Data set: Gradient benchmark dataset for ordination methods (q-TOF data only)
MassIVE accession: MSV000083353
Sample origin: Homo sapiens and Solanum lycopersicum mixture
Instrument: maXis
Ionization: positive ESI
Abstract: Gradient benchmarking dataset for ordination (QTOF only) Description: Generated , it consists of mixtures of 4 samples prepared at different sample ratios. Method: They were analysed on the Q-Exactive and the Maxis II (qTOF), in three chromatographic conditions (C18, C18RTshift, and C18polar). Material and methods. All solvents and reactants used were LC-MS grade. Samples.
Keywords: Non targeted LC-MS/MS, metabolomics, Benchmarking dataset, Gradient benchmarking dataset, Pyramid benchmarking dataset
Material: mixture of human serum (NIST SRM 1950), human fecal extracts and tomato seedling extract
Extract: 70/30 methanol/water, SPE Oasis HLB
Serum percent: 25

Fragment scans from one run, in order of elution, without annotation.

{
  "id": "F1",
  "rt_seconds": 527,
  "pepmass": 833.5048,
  "ms2": [[291.1971, 10], [363.1136, 7], [365.2182, 7], [491.2368, 10], [491.2711, 15], [553.2357, 8], [583.3034, 9], [671.4532, 6], [831.4597, 15], [833.5017, 100]]
}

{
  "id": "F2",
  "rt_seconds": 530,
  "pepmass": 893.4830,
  "ms2": [[191.1250, 7], [224.0972, 6], [224.1549, 5], [285.1768, 6], [455.2614, 6], [615.2646, 7], [681.2554, 5], [681.3594, 8], [693.3318, 5], [893.4830, 100]]
}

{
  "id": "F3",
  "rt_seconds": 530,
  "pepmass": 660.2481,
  "ms2": [[513.1730, 12], [525.2177, 23], [526.2079, 14], [527.2095, 12], [555.1857, 17], [586.2065, 14], [601.2278, 100], [602.2322, 44], [603.2245, 18], [629.2233, 40]]
}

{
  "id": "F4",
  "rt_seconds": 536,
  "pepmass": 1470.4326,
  "ms2": [[120.0794, 23], [254.1135, 20], [267.1495, 24], [280.1286, 100], [295.1423, 20], [341.1472, 19], [427.1978, 34], [455.1897, 22], [512.2185, 17], [938.4045, 18]]
}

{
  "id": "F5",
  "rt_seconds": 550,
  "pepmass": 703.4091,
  "ms2": [[95.0877, 7], [235.1342, 7], [283.1482, 6], [307.2179, 6], [453.2141, 11], [491.2656, 31], [492.2598, 5], [493.2744, 5], [579.2623, 7], [703.4010, 100]]
}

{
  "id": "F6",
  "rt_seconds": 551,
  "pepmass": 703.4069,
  "ms2": [[131.0857, 3], [149.1290, 3], [307.2405, 3], [453.2095, 7], [469.2791, 2], [491.2638, 25], [492.2599, 6], [607.2504, 3], [608.2612, 3], [703.4036, 100]]
}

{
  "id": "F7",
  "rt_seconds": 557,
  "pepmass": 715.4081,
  "ms2": [[81.0718, 8], [107.0865, 7], [184.8707, 7], [285.0698, 7], [295.1540, 7], [307.2200, 8], [432.9407, 7], [465.1985, 15], [491.2685, 23], [715.3989, 100]]
}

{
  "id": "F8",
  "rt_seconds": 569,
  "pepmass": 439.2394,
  "ms2": [[98.9866, 5], [155.0083, 5], [287.1255, 6], [319.1934, 39], [320.2024, 12], [337.2035, 100], [338.2075, 26], [355.2089, 9], [360.2233, 6], [385.3649, 6]]
}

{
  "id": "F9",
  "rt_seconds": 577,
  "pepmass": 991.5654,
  "ms2": [[123.0829, 3], [307.2049, 2], [634.5307, 2], [681.3326, 5], [713.3392, 3], [714.3314, 4], [787.3786, 3], [853.2874, 3], [931.5013, 3], [991.5586, 100]]
}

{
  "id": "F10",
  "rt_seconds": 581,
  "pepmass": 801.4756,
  "ms2": [[271.1705, 6], [283.0187, 9], [333.2022, 13], [344.1841, 7], [346.1299, 7], [491.2606, 32], [492.2603, 7], [521.0184, 6], [715.4028, 10], [801.4778, 100]]
}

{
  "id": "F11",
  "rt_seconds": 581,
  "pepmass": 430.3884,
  "ms2": [[185.1501, 8], [228.9815, 8], [311.2921, 100], [312.2634, 13], [312.2959, 49], [319.1960, 31], [320.1940, 7], [337.2061, 79], [338.2070, 25], [363.1342, 9]]
}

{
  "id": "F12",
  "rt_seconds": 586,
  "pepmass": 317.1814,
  "ms2": [[110.9756, 13], [146.9968, 13], [165.0081, 11], [171.0341, 6], [189.0426, 12], [202.0144, 6], [239.0925, 7], [245.1027, 8], [297.1413, 7], [317.1777, 100]]
}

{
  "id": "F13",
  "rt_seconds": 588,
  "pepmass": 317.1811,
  "ms2": [[97.9686, 6], [110.9748, 8], [128.9869, 10], [165.0084, 7], [239.0947, 8], [245.1046, 6], [257.0978, 5], [279.1304, 10], [297.1413, 9], [317.1800, 100]]
}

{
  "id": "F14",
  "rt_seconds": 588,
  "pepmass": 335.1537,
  "ms2": [[130.9994, 32], [140.9841, 49], [142.9812, 33], [142.9982, 34], [157.0152, 42], [167.0025, 39], [170.9977, 31], [174.9897, 64], [185.0099, 56], [189.0056, 100]]
}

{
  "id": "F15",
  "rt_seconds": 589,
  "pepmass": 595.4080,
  "ms2": [[317.1791, 100], [318.1823, 18], [319.1817, 4], [335.1903, 64], [336.1924, 13]]
}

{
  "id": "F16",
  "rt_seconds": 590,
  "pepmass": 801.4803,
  "ms2": [[317.1823, 3], [333.2065, 5], [491.2638, 15], [492.2644, 6], [520.2674, 3], [524.2729, 2], [541.3905, 3], [551.2756, 6], [799.4576, 2], [801.4766, 100]]
}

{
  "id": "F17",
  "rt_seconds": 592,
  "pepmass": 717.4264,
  "ms2": [[181.1141, 15], [273.0792, 14], [343.2215, 17], [439.2002, 30], [440.2000, 24], [441.1864, 14], [498.3145, 15], [519.2932, 100], [580.2575, 23], [653.2755, 14]]
}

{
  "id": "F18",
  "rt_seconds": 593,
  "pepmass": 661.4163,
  "ms2": [[222.1107, 9], [343.1375, 7], [343.2266, 15], [462.2645, 12], [476.2699, 11], [477.2765, 8], [570.2360, 6], [589.3600, 23], [590.3557, 11], [661.4119, 100]]
}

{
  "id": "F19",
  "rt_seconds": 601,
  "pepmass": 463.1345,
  "ms2": [[207.0338, 13], [223.0644, 53], [225.0431, 100], [226.0445, 21], [227.0394, 11], [281.0525, 18], [285.0124, 13], [299.0617, 97], [300.0630, 27], [301.0571, 14]]
}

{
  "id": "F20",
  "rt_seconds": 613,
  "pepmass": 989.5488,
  "ms2": [[183.1230, 6], [183.1440, 6], [331.1526, 6], [375.1331, 11], [402.2457, 6], [654.9919, 8], [679.1138, 7], [681.3395, 15], [828.7445, 6], [989.5430, 100]]
}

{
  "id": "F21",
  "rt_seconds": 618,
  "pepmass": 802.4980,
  "ms2": [[133.1012, 28], [271.1850, 33], [305.1734, 41], [335.2547, 28], [491.2657, 30], [519.2929, 100], [523.2480, 54], [524.2520, 46], [799.4545, 47], [800.4454, 34]]
}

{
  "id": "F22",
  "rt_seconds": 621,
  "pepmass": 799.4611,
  "ms2": [[275.1859, 5], [305.1608, 5], [491.2601, 26], [492.2688, 9], [519.2999, 11], [523.1826, 6], [523.2501, 10], [549.2728, 6], [612.4992, 5], [799.4592, 100]]
}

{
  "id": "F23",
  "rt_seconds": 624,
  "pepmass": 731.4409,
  "ms2": [[105.0686, 6], [184.0719, 6], [293.1272, 6], [355.1129, 7], [421.0879, 6], [453.2053, 17], [497.3207, 6], [519.2443, 10], [519.2930, 28], [731.4357, 100]]
}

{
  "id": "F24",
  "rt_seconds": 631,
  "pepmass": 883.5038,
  "ms2": [[211.2160, 2], [313.2750, 3], [465.2082, 2], [519.2844, 2], [627.2636, 7], [628.2660, 3], [659.3608, 4], [660.3779, 2], [721.4462, 2], [883.4996, 100]]
}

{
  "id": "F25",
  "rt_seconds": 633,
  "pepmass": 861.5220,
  "ms2": [[161.1334, 8], [171.1182, 10], [189.1270, 11], [207.1380, 37], [281.1745, 88], [282.1800, 11], [313.2735, 83], [314.2778, 19], [519.4028, 100], [520.4061, 35]]
}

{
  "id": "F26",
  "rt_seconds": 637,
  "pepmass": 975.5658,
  "ms2": [[211.0841, 3], [261.2184, 3], [369.1155, 3], [486.0198, 3], [681.2938, 3], [681.3502, 5], [697.3398, 7], [698.3422, 4], [700.3500, 3], [975.5600, 100]]
}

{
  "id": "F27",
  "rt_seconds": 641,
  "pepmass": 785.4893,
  "ms2": [[184.0739, 100], [185.0768, 9], [205.0428, 5], [268.0661, 5], [273.1882, 5], [347.2187, 6], [491.2569, 9], [523.1074, 6], [783.4671, 7], [785.4786, 34]]
}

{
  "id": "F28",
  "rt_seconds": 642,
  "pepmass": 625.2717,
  "ms2": [[393.9713, 5], [455.9880, 5], [475.9952, 4], [477.9897, 7], [540.0052, 16], [541.0079, 5], [558.0153, 5], [622.0282, 100], [623.0308, 30]]
}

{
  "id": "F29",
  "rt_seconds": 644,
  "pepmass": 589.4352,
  "ms2": [[180.1171, 6], [184.0054, 5], [223.1759, 5], [265.9119, 6], [309.1138, 5], [317.1797, 5], [329.9424, 8], [419.0815, 5], [558.0333, 15], [589.4279, 100]]
}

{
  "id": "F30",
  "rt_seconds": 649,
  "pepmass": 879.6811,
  "ms2": [[319.1942, 29], [337.1438, 4], [337.2053, 100], [338.2064, 21], [355.2137, 11], [360.2204, 4]]
}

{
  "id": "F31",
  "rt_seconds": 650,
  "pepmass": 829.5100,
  "ms2": [[333.1933, 12], [413.2235, 8], [491.2561, 11], [497.3107, 9], [519.2842, 18], [551.2864, 10], [663.3745, 12], [827.4260, 7], [827.5670, 21], [829.5095, 100]]
}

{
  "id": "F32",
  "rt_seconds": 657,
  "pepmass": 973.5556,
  "ms2": [[275.1780, 3], [620.7418, 3], [661.3668, 3], [681.3746, 6], [695.3198, 7], [725.8160, 3], [969.5747, 6], [970.5859, 10], [971.5738, 8], [973.5482, 100]]
}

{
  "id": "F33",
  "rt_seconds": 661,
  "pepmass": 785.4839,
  "ms2": [[184.0731, 21], [229.1437, 2], [275.2023, 3], [335.2558, 6], [491.2635, 23], [492.2640, 3], [535.2859, 6], [536.2944, 3], [609.4534, 2], [785.4785, 100]]
}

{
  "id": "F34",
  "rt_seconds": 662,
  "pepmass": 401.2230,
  "ms2": [[115.9615, 19], [117.9617, 27], [133.9751, 15], [149.9852, 11], [171.1377, 100], [289.1471, 29], [307.1577, 33], [315.1630, 13], [331.9588, 14], [333.1748, 31]]
}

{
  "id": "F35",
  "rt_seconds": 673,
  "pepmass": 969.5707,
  "ms2": [[220.2082, 5], [305.0798, 4], [349.2386, 6], [609.4568, 5], [659.2939, 5], [660.3636, 6], [713.3416, 9], [829.5231, 6], [830.5120, 13], [969.5772, 100]]
}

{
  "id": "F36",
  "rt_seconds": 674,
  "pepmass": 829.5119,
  "ms2": [[127.0389, 2], [313.2720, 3], [333.2049, 5], [335.2572, 3], [507.4008, 6], [519.2926, 11], [520.2907, 3], [551.2814, 12], [552.2852, 4], [829.5082, 100]]
}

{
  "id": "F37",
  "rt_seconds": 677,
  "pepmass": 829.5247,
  "ms2": [[195.1347, 12], [333.1998, 31], [507.4081, 13], [519.2988, 100], [520.2989, 46], [521.2999, 15], [551.2798, 54], [552.2852, 27], [553.3029, 11], [731.4419, 18]]
}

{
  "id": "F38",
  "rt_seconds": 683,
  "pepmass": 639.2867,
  "ms2": [[337.0271, 14], [547.2291, 14], [548.2443, 15], [551.2638, 18], [552.2744, 100], [553.2745, 44], [579.2542, 19], [581.2516, 30], [621.2749, 14], [639.2833, 62]]
}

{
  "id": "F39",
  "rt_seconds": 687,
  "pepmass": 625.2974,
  "ms2": [[393.9723, 4], [477.9913, 7], [540.0086, 13], [541.0114, 4], [558.0192, 5], [559.2372, 3], [591.2601, 5], [622.0305, 100], [623.0340, 33], [623.2883, 8]]
}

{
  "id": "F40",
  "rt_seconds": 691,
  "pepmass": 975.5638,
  "ms2": [[183.0590, 4], [276.1881, 4], [308.1127, 4], [337.2001, 4], [386.1176, 4], [405.1348, 4], [697.3474, 7], [698.3268, 6], [705.3804, 4], [975.5612, 100]]
}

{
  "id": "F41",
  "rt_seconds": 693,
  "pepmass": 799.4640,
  "ms2": [[184.0715, 15], [191.1360, 8], [227.1260, 8], [335.2593, 10], [519.2878, 11], [520.3065, 12], [521.2407, 11], [781.4454, 24], [782.4539, 8], [799.4586, 100]]
}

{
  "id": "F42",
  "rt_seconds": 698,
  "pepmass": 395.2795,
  "ms2": [[116.9708, 21], [116.9832, 22], [148.9635, 26], [173.0113, 33], [174.9907, 66], [176.9879, 30], [185.0126, 21], [189.0066, 100], [191.0014, 21], [395.2737, 31]]
}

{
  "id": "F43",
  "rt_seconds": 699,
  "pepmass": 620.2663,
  "ms2": [[393.9716, 20], [455.9889, 18], [475.9951, 21], [477.9903, 39], [533.2554, 18], [540.0071, 100], [558.0174, 30], [561.2505, 58], [562.2527, 19], [593.2734, 21]]
}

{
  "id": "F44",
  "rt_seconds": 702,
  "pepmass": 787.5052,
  "ms2": [[184.0735, 100], [185.0745, 9], [227.1297, 7], [273.1857, 15], [291.1981, 8], [335.2572, 12], [347.2174, 5], [769.4880, 6], [784.4667, 8], [785.4712, 7]]
}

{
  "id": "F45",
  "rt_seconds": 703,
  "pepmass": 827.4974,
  "ms2": [[331.1880, 5], [332.1881, 2], [335.2590, 2], [519.2140, 2], [519.2935, 26], [520.2524, 2], [520.2995, 7], [549.2615, 10], [665.4323, 3], [827.4904, 100]]
}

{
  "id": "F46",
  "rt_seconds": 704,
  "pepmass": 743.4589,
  "ms2": [[137.0598, 47], [203.1767, 17], [231.1725, 16], [249.1827, 25], [277.1813, 100], [278.1843, 22], [295.1880, 15], [309.2765, 12], [613.4445, 53], [614.4542, 18]]
}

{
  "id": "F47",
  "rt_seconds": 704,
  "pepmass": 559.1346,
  "ms2": [[223.0696, 3], [225.0436, 6], [227.0395, 4], [287.0065, 5], [288.0060, 3], [299.0563, 4], [300.0615, 3], [301.0623, 6], [357.0641, 7], [559.1334, 100]]
}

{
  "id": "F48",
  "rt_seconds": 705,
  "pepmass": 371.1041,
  "ms2": [[167.0550, 17], [169.0311, 17], [266.9970, 24], [268.0002, 16], [268.9828, 31], [281.0493, 17], [283.0284, 21], [285.0105, 100], [286.0051, 31], [299.0616, 43]]
}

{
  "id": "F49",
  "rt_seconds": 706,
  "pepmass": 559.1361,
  "ms2": [[223.0634, 5], [224.0656, 4], [225.0439, 4], [225.0629, 4], [227.0417, 4], [285.0110, 4], [287.0119, 4], [301.0569, 5], [357.0675, 3], [559.1315, 100]]
}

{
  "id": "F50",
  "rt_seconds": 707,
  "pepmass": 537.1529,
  "ms2": [[223.0632, 64], [225.0434, 70], [226.0432, 17], [267.0053, 16], [285.0113, 100], [286.0109, 22], [299.0615, 64], [300.0648, 23], [355.0676, 71], [356.0663, 22]]
}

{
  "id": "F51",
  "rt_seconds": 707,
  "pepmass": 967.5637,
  "ms2": [[292.1888, 4], [421.0171, 3], [519.9471, 3], [524.2819, 3], [711.3150, 7], [712.3387, 4], [827.4895, 12], [828.4801, 4], [831.5253, 6], [967.5532, 100]]
}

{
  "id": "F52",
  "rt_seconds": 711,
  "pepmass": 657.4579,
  "ms2": [[289.1812, 4], [367.7044, 5], [375.1942, 5], [377.2343, 4], [562.2477, 9], [622.2819, 6], [655.4391, 5], [657.4587, 100]]
}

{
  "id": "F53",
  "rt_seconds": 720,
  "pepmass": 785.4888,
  "ms2": [[127.0363, 4], [184.0725, 91], [185.0775, 8], [273.1839, 4], [491.2598, 27], [492.2619, 4], [535.2863, 10], [536.3110, 5], [783.4599, 6], [785.4815, 100]]
}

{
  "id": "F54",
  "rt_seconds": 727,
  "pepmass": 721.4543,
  "ms2": [[135.1183, 6], [184.0732, 18], [313.2686, 7], [465.2132, 16], [466.2145, 6], [476.3355, 7], [497.3073, 16], [498.3134, 7], [589.4427, 6], [721.4458, 100]]
}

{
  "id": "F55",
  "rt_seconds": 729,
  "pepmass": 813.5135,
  "ms2": [[184.0753, 3], [201.0783, 1], [317.1889, 1], [317.2119, 1], [335.2584, 2], [519.2957, 18], [520.2972, 4], [535.2888, 11], [536.2933, 2], [813.5112, 100]]
}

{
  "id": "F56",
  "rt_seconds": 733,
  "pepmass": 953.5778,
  "ms2": [[170.9609, 5], [209.0736, 6], [307.1595, 5], [533.2237, 5], [659.3598, 7], [697.3322, 8], [813.5130, 20], [814.5042, 11], [815.5227, 5], [953.5765, 100]]
}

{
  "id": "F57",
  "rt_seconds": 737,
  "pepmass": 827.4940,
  "ms2": [[331.1862, 12], [332.2001, 5], [519.2905, 22], [520.2849, 6], [549.2674, 10], [703.4090, 8], [729.4114, 6], [729.4485, 5], [809.4691, 21], [827.4868, 100]]
}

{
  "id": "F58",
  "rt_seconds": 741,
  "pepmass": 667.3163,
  "ms2": [[534.2211, 10], [573.2448, 11], [575.2640, 100], [576.2740, 48], [577.2724, 10], [603.2655, 11], [622.0342, 37], [623.0471, 14], [635.2907, 45], [636.2950, 17]]
}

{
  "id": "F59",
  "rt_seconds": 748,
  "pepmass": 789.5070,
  "ms2": [[184.0747, 100], [219.1737, 62], [247.2073, 7], [275.2018, 28], [276.2052, 9], [335.2574, 69], [336.2601, 12], [349.2363, 12], [609.4491, 27], [610.4576, 9]]
}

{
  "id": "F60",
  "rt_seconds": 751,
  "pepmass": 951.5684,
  "ms2": [[163.0750, 4], [219.1726, 6], [261.1816, 4], [467.3213, 3], [566.2191, 3], [695.3261, 7], [811.4972, 19], [812.5062, 4], [813.4995, 5], [951.5657, 100]]
}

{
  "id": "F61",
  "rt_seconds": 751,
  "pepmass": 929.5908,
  "ms2": [[179.1446, 9], [219.1741, 53], [220.1746, 12], [275.2014, 91], [276.2053, 12], [313.2750, 67], [314.2761, 12], [349.2390, 35], [587.4678, 100], [588.4703, 30]]
}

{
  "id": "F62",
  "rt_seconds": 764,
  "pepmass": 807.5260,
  "ms2": [[161.0905, 7], [184.0735, 51], [229.1410, 6], [333.1977, 7], [497.3138, 8], [499.2989, 6], [551.2924, 6], [804.5067, 7], [805.5050, 9], [807.5276, 100]]
}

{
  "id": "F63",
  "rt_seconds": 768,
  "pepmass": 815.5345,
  "ms2": [[184.0741, 7], [185.0769, 7], [304.1131, 7], [335.2726, 7], [519.2968, 9], [537.3029, 8], [538.3132, 6], [812.5226, 11], [813.5026, 26], [815.5281, 100]]
}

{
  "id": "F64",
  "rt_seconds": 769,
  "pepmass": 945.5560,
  "ms2": [[134.1218, 4], [247.1101, 4], [491.2627, 5], [505.2169, 4], [667.3284, 10], [681.3510, 10], [682.3465, 5], [743.1523, 4], [779.4337, 4], [945.5565, 100]]
}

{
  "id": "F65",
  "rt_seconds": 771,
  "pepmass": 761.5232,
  "ms2": [[161.1336, 11], [184.0737, 100], [185.0768, 6], [210.9288, 4], [317.2175, 5], [321.2462, 8], [475.0726, 4], [519.4080, 8], [651.4141, 5], [651.4655, 5]]
}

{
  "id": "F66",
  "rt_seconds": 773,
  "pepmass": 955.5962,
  "ms2": [[163.1436, 7], [305.9604, 6], [335.2637, 7], [341.2863, 8], [376.2206, 7], [396.2589, 6], [661.3790, 7], [699.3605, 13], [700.3485, 10], [955.5917, 100]]
}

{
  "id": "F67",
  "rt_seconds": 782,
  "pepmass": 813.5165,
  "ms2": [[81.0693, 4], [184.0730, 54], [217.1174, 5], [519.2937, 23], [520.2938, 8], [521.3139, 4], [535.2925, 17], [536.2928, 7], [811.5471, 4], [813.5153, 100]]
}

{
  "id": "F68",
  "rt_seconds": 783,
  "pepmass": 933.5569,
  "ms2": [[179.1447, 5], [277.2126, 8], [313.2737, 20], [314.2754, 6], [589.4783, 8], [597.4178, 6], [655.3252, 10], [681.3402, 7], [771.4897, 8], [933.5495, 100]]
}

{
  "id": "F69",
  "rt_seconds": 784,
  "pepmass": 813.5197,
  "ms2": [[184.0735, 12], [185.0744, 2], [259.2060, 3], [317.2088, 4], [519.2949, 17], [520.2946, 3], [521.3019, 2], [535.2880, 18], [536.2881, 5], [813.5104, 100]]
}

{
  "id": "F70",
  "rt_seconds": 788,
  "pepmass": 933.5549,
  "ms2": [[179.1421, 4], [277.2180, 5], [313.2774, 5], [351.2560, 4], [589.4763, 8], [590.4774, 4], [655.3303, 9], [681.3506, 4], [771.4924, 3], [933.5527, 100]]
}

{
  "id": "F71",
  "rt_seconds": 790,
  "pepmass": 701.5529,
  "ms2": [[109.1000, 8], [159.1135, 7], [275.2021, 11], [365.2266, 25], [421.2641, 10], [507.4088, 9], [575.4844, 14], [589.4568, 7], [660.3390, 8], [701.5436, 100]]
}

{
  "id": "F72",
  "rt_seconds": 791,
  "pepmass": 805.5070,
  "ms2": [[109.1007, 4], [184.0764, 8], [217.1204, 6], [313.2817, 5], [335.2668, 11], [497.3154, 14], [498.3079, 4], [549.2609, 10], [550.2809, 6], [805.5101, 100]]
}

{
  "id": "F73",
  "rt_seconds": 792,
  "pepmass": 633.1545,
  "ms2": [[107.0819, 5], [285.0091, 6], [299.0663, 6], [355.0701, 6], [356.0755, 6], [357.0727, 9], [519.4011, 7], [545.2561, 7], [577.2742, 5], [633.1531, 100]]
}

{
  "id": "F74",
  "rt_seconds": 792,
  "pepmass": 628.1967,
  "ms2": [[223.0643, 56], [224.0657, 18], [225.0456, 35], [285.0118, 37], [299.0631, 52], [300.0642, 19], [355.0713, 100], [356.0746, 31], [357.0725, 17], [359.0305, 33]]
}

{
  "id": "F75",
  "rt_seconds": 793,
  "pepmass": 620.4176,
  "ms2": [[331.9553, 11], [393.9710, 19], [413.9776, 13], [415.9746, 13], [455.9883, 23], [475.9954, 21], [477.9914, 41], [540.0073, 100], [541.0109, 9], [558.0164, 34]]
}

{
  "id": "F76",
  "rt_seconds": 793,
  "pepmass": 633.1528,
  "ms2": [[223.0634, 4], [225.0553, 5], [285.0078, 3], [287.0086, 4], [301.0632, 4], [355.0732, 3], [356.0689, 5], [357.0685, 10], [545.2603, 4], [633.1494, 100]]
}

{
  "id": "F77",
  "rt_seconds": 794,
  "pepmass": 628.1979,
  "ms2": [[223.0641, 56], [225.0456, 38], [285.0098, 44], [299.0620, 51], [300.0632, 14], [355.0697, 100], [356.0703, 36], [357.0673, 21], [359.0292, 27], [371.1024, 15]]
}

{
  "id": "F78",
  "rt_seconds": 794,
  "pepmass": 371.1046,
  "ms2": [[167.0568, 10], [267.0002, 34], [268.9795, 30], [281.0539, 11], [283.0286, 18], [285.0097, 100], [286.0133, 23], [287.0038, 12], [299.0619, 41], [300.0607, 10]]
}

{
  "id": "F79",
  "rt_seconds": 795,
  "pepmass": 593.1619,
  "ms2": [[167.0558, 53], [221.0870, 20], [239.0951, 67], [266.9963, 24], [285.0091, 100], [286.0105, 26], [299.0634, 81], [355.0693, 88], [356.0697, 39], [418.9957, 31]]
}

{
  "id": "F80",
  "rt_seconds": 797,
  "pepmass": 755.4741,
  "ms2": [[184.0719, 14], [321.2404, 5], [335.1840, 4], [491.2614, 31], [492.2639, 8], [505.2721, 18], [506.2758, 5], [629.4379, 6], [630.4415, 5], [755.4701, 100]]
}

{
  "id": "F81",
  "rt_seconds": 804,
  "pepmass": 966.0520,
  "ms2": [[332.1499, 25], [335.1539, 45], [335.2571, 100], [497.3122, 33], [659.3660, 33], [831.4529, 50], [833.4630, 20], [961.5772, 22], [962.5734, 58], [963.5764, 28]]
}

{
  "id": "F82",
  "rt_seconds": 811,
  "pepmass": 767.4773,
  "ms2": [[109.1045, 10], [147.1165, 8], [184.0706, 13], [249.1867, 7], [333.2498, 8], [463.2566, 7], [489.2643, 6], [491.2602, 16], [497.3233, 6], [767.4703, 100]]
}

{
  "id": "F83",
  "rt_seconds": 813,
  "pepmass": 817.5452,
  "ms2": [[145.1033, 9], [184.0757, 17], [333.2756, 6], [439.2236, 6], [521.3068, 20], [522.3049, 8], [537.3035, 6], [814.5183, 7], [815.5148, 7], [817.5488, 100]]
}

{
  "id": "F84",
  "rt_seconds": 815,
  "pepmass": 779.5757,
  "ms2": [[173.1303, 22], [184.0730, 17], [241.1882, 14], [259.2040, 30], [260.2118, 21], [333.2443, 20], [341.3030, 31], [615.4999, 100], [616.5069, 42], [651.4566, 15]]
}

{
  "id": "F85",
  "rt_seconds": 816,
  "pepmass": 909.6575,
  "ms2": [[264.2763, 6], [284.8126, 4], [305.9875, 4], [372.7968, 5], [455.2628, 4], [637.3325, 4], [739.4696, 4], [743.4771, 7], [744.4642, 6], [909.6487, 100]]
}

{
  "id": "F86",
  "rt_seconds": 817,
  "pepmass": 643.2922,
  "ms2": [[107.0831, 5], [111.0502, 5], [131.0873, 5], [133.9732, 5], [180.1088, 5], [193.1439, 5], [270.9171, 5], [273.1880, 5], [539.2278, 5], [643.2921, 100]]
}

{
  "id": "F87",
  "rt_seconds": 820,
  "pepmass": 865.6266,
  "ms2": [[284.8192, 3], [292.3045, 3], [311.1243, 3], [462.2974, 3], [865.6210, 100]]
}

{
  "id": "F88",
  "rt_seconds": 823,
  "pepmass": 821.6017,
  "ms2": [[149.0449, 4], [184.0666, 5], [342.8212, 3], [354.8150, 3], [360.3310, 5], [392.0438, 3], [395.1456, 3], [413.2594, 3], [550.2838, 3], [821.5930, 100]]
}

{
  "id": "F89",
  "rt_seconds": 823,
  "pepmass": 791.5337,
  "ms2": [[184.0741, 59], [185.0749, 9], [261.2218, 6], [335.2587, 6], [497.3042, 19], [498.3159, 7], [535.2930, 12], [613.4800, 7], [788.5175, 6], [791.5238, 100]]
}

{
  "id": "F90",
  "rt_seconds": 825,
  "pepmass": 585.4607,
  "ms2": [[95.0847, 65], [133.1018, 90], [147.1192, 70], [159.1181, 87], [173.1319, 68], [187.1491, 100], [215.1797, 64], [261.2227, 74], [307.2273, 89], [558.0165, 94]]
}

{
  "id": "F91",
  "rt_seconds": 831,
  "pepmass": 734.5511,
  "ms2": [[91.0542, 7], [215.1795, 8], [275.1943, 8], [277.1851, 9], [304.2656, 20], [371.2246, 7], [621.4796, 9], [623.4227, 14], [625.4479, 10], [734.5474, 100]]
}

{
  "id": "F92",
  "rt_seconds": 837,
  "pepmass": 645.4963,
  "ms2": [[107.0857, 5], [147.1150, 7], [171.1189, 5], [248.2138, 4], [277.1764, 5], [335.1842, 28], [387.2158, 4], [391.2130, 10], [519.4028, 6], [645.4938, 100]]
}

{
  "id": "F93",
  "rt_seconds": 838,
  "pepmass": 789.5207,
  "ms2": [[86.0985, 4], [184.0744, 100], [185.0765, 11], [315.1903, 4], [497.3126, 7], [498.3177, 3], [533.2686, 9], [786.6069, 5], [789.5141, 53]]
}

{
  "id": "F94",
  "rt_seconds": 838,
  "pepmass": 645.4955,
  "ms2": [[149.1266, 5], [161.1329, 4], [241.1897, 4], [263.2335, 5], [333.2120, 4], [389.2232, 5], [519.4020, 7], [520.4155, 10], [643.4905, 5], [645.4879, 100]]
}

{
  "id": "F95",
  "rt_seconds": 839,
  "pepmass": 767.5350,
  "ms2": [[219.1743, 100], [275.2028, 98], [313.2732, 95], [314.2756, 32], [349.2358, 37], [491.2619, 88], [519.2900, 47], [587.4678, 99], [588.4697, 31], [653.4800, 43]]
}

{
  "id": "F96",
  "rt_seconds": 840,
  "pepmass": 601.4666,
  "ms2": [[132.0433, 5], [135.0834, 7], [145.0928, 6], [182.9746, 5], [220.1838, 5], [250.1686, 5], [282.8164, 5], [455.9969, 7], [558.0052, 5], [601.4672, 100]]
}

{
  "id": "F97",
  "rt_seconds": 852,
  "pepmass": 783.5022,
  "ms2": [[86.0941, 4], [109.0660, 4], [137.0601, 5], [182.0267, 4], [184.0736, 100], [185.0755, 6], [505.2766, 16], [519.2910, 12], [669.4628, 5], [783.5047, 47]]
}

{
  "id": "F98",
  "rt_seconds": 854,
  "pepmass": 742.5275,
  "ms2": [[262.2520, 100], [263.2610, 16], [414.2150, 38], [416.2117, 16], [424.2374, 17], [516.4794, 28], [534.4899, 15], [627.4545, 16], [738.5424, 20], [739.5401, 40]]
}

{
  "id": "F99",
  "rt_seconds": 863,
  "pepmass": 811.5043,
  "ms2": [[184.0405, 5], [184.0732, 100], [185.0800, 4], [207.1063, 4], [335.0959, 4], [505.2718, 3], [533.2625, 8], [534.2747, 3], [635.4575, 4], [811.5018, 23]]
}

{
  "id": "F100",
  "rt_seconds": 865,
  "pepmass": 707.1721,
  "ms2": [[223.0637, 5], [299.0606, 5], [301.0587, 4], [355.0688, 5], [357.0695, 9], [358.0671, 4], [359.0285, 4], [361.0263, 5], [595.4744, 4], [707.1683, 100]]
}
